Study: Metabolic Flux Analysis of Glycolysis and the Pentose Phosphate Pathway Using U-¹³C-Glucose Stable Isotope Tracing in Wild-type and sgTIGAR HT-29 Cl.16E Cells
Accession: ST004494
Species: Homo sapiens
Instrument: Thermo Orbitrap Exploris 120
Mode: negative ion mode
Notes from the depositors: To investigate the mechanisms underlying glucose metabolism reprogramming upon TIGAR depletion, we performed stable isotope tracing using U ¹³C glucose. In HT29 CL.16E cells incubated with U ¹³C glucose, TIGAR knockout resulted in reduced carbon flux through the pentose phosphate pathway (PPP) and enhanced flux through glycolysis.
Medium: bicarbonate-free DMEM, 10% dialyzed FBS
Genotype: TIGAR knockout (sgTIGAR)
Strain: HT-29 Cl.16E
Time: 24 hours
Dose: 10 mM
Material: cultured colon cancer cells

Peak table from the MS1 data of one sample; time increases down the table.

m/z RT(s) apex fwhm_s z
159.093 153 6.3e5 4 1
261.041 153 4.9e5 4 -
166.082 153 4.6e5 1 -
511.158 153 2.1e5 4 1
288.060 153 1.1e6 4 1
429.154 153 9.2e5 3 1
451.136 153 2.3e5 3 1
241.038 153 2.1e5 4 -
74.025 153 2.0e5 2 -
89.024 153 2.8e5 25 -
285.085 154 1.2e6 4 1
142.066 154 2.4e5 4 -
166.082 154 5.3e5 3 -
264.086 154 2.0e5 5 -
134.895 154 2.7e5 12 -
307.068 155 4.5e5 4 -
143.991 155 2.2e5 3 -
147.060 156 3.3e5 1 -
85.004 156 4.9e5 4 -
119.947 156 3.0e5 3 -
146.056 157 2.0e6 2 -
132.012 157 4.2e5 2 -
131.091 157 6.7e5 6 -
116.929 158 5.0e5 4 -
117.058 158 4.5e5 2 -
304.100 158 1.5e6 4 -
278.075 158 2.6e5 4 -
128.046 158 2.2e5 2 -
303.097 159 1.3e6 4 -
147.060 159 1.1e6 2 -
277.081 159 1.0e6 4 -
277.072 159 7.7e5 4 -
276.078 159 7.5e5 4 -
276.068 159 5.7e5 4 -
233.078 159 3.4e5 4 1
143.046 159 3.1e5 4 -
296.074 159 2.9e5 4 1
274.071 159 1.7e6 4 -
241.105 159 1.6e6 4 -
148.063 159 1.5e6 1 -
240.101 159 1.3e6 4 -
117.058 159 5.6e5 2 -
112.052 159 4.0e5 4 -
279.079 159 3.2e5 4 -
112.986 159 2.5e5 4 -
88.060 159 2.4e5 4 -
127.042 159 2.2e5 4 -
269.055 159 2.1e5 4 1
142.020 159 2.0e5 13 -
217.003 159 1.3e6 55 -
132.012 159 4.6e5 4 -
143.991 159 4.0e5 5 -
119.065 159 2.5e5 4 -
372.118 159 2.1e5 2 1
116.972 159 2.0e5 1 -
217.109 160 7.8e5 5 -
305.023 160 4.3e5 8 -
119.947 160 2.9e5 2 -
289.131 160 2.7e5 2 1
147.060 160 8.6e5 2 -
201.026 160 1.4e6 26 -
164.072 160 7.0e5 1 -
222.098 160 5.8e5 3 1
387.026 160 3.0e5 8 -
148.063 160 6.4e5 1 -
230.125 161 8.0e5 3 -
266.102 161 5.1e5 3 -
258.075 161 3.5e5 3 1
293.121 161 2.5e5 3 -
263.097 161 4.8e5 9 1
164.072 161 6.8e5 2 -
233.087 161 3.9e5 8 -
112.052 161 3.5e5 6 -
223.020 162 2.9e5 8 -
116.972 162 2.3e5 5 -
235.974 162 4.3e5 57 -
148.044 162 3.3e5 1 -
230.047 163 5.1e5 1 -
116.929 163 4.1e5 4 -
156.078 164 2.2e5 4 -
100.040 165 3.7e5 2 -
116.929 165 4.8e5 5 -
149.047 165 4.2e5 2 1
207.098 165 2.0e5 3 -
86.025 165 4.0e5 2 -
128.035 165 4.0e5 7 1
233.021 166 2.0e6 4 1
230.047 166 1.8e6 4 1
319.077 166 1.4e6 3 1
283.162 166 3.6e5 3 -
152.057 166 3.0e5 4 -
483.083 166 2.2e5 3 -
401.080 166 2.1e5 3 1
206.002 166 5.4e5 4 1
394.053 166 2.6e5 4 -
290.055 166 2.1e5 4 -
92.034 166 1.2e6 1 -
86.025 167 5.0e5 11 1
134.895 167 2.8e5 8 -
143.991 167 2.4e5 3 -
174.957 167 9.1e5 1 -
177.012 167 4.3e5 1 -
174.037 168 7.6e5 1 -
263.067 168 5.7e5 2 1
245.075 168 2.0e5 8 -
191.062 169 6.4e5 1 -
149.993 169 3.1e5 4 -
250.024 169 2.8e5 2 -
187.042 169 1.6e6 2 -
99.926 169 2.2e5 7 -
120.032 169 2.9e5 11 -
322.082 169 2.5e5 5 -
204.048 170 2.0e6 4 1
118.031 170 1.2e6 5 -
300.087 170 2.3e5 4 -
316.065 170 2.1e5 4 -
215.029 170 2.1e5 5 -
187.042 170 1.8e6 3 1
227.032 170 1.3e6 4 -
415.130 170 3.2e5 3 -
93.039 170 2.6e5 5 -
90.019 170 1.4e6 3 -
78.919 170 1.3e6 3 -
203.087 170 1.2e6 2 -
71.014 170 5.5e5 3 -
186.046 170 4.9e5 5 -
448.151 170 4.3e5 3 -
85.004 170 4.1e5 19 -
223.032 170 2.7e5 4 -
544.174 170 2.6e5 3 -
530.154 170 2.2e5 4 -
87.009 170 2.1e5 5 -
330.117 170 5.6e5 3 -
300.028 170 5.3e5 2 -
201.071 170 5.0e5 4 -
188.052 170 2.6e5 4 -
355.109 170 2.4e5 4 -
459.196 171 1.8e6 2 1
80.917 171 1.2e6 3 -
318.029 171 9.9e5 3 -
276.062 171 7.2e5 4 -
226.089 171 6.2e5 3 -
298.029 171 5.2e5 2 -
224.022 171 4.3e5 4 -
481.178 171 3.5e5 2 -
240.085 171 2.6e5 3 -
244.100 171 2.5e5 3 -
163.896 171 2.5e5 3 -
134.047 171 2.5e5 42 -
607.394 171 2.0e5 3 -
203.087 171 1.4e6 2 -
91.050 171 1.2e6 5 -
74.024 171 1.0e6 5 -
249.988 171 7.3e5 6 -
195.066 171 7.1e5 4 -
189.049 171 6.9e5 4 -
318.135 171 6.1e5 3 -
281.099 171 5.1e5 3 -
278.059 171 4.9e5 4 -
206.055 171 3.6e5 5 -
117.034 171 3.4e5 4 -
700.288 171 2.8e5 1 -
115.021 171 2.3e5 3 -
267.067 171 2.2e5 4 -
445.200 171 2.2e5 2 -
94.039 171 1.4e6 4 -
316.121 171 5.0e5 3 -
219.101 171 3.6e5 3 -
207.046 171 2.0e5 5 -
168.989 172 6.8e5 12 -
300.106 172 6.0e5 4 -
149.056 172 3.5e5 4 -
349.101 172 3.0e5 3 -
246.978 172 2.9e5 5 -
176.973 172 4.6e5 6 -
294.110 172 2.6e5 2 -
322.088 172 2.1e5 4 -
193.082 172 7.3e5 3 -
164.072 172 5.8e5 9 -
280.084 172 4.0e5 6 -
201.038 172 2.2e5 5 -
174.002 172 2.0e5 8 -
174.038 172 9.4e5 5 -
177.012 172 8.9e5 5 -
135.068 172 6.9e5 5 -
286.104 173 3.4e5 7 -
130.051 173 3.9e5 6 -
174.025 173 2.7e5 10 -
215.029 173 2.0e5 6 -
119.947 173 3.6e5 14 -
254.039 173 2.2e5 2 -
143.991 174 3.0e5 2 -
134.895 174 2.8e5 8 -
174.957 175 6.8e5 3 -
192.066 175 9.7e5 1 -
164.072 175 4.3e5 1 -
112.052 175 4.2e5 12 -
179.056 176 4.0e5 4 -
103.040 176 4.5e5 1 -
73.030 176 4.3e5 2 -
